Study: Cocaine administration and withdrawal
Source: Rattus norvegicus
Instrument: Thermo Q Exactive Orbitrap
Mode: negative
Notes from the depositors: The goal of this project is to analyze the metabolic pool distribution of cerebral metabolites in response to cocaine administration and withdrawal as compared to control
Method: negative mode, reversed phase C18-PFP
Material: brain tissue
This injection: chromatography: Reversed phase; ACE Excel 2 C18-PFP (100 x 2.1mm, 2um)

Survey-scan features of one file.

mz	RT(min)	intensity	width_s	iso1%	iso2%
518.5	5.62	3.5e4	5	-	-
896.1	5.62	3.4e4	11	68	-
663.5	5.62	2.4e4	3	-	-
692.6	5.62	2.3e4	5	-	-
830.6	5.62	2.2e4	2	-	-
915.9	5.62	2.2e4	2	-	-
926.1	5.62	1.6e4	4	-	-
910.0	5.62	1.5e4	4	-	-
800.6	5.62	1.4e4	3	-	-
658.7	5.62	1.2e4	9	-	-
373.0	5.62	1.2e4	6	-	-
656.5	5.62	1.1e4	3	-	-
368.2	5.62	1.0e4	5	-	-
385.3	5.62	9.6e3	5	-	-
843.6	5.62	8.7e3	3	-	-
497.8	5.62	8.5e3	2	-	-
186.1	5.62	8.2e3	2	-	-
505.5	5.62	8.1e3	2	-	-
537.3	5.62	7.3e3	2	-	-
365.4	5.62	7.2e3	5	-	-
768.4	5.62	5.9e3	3	-	-
826.7	5.63	2.9e4	4	-	-
868.0	5.63	2.2e4	4	-	-
591.6	5.63	1.8e4	3	-	-
922.8	5.63	1.5e4	4	-	-
720.6	5.63	1.3e4	1	-	-
977.8	5.63	8.5e3	6	-	-
976.7	5.63	5.9e3	5	-	-
901.1	5.64	2.6e4	5	-	-
914.0	5.64	2.1e4	4	-	-
811.7	5.64	1.5e4	5	-	-
593.4	5.64	1.5e4	3	41	-
398.4	5.64	1.5e4	2	-	-
691.5	5.64	1.3e4	6	-	-
673.8	5.64	1.2e4	8	-	-
908.3	5.64	1.2e4	6	-	-
954.1	5.64	9.4e3	5	-	-
400.1	5.64	9.0e3	2	-	-
732.5	5.64	8.2e3	5	-	-
996.0	5.64	6.8e3	6	-	-
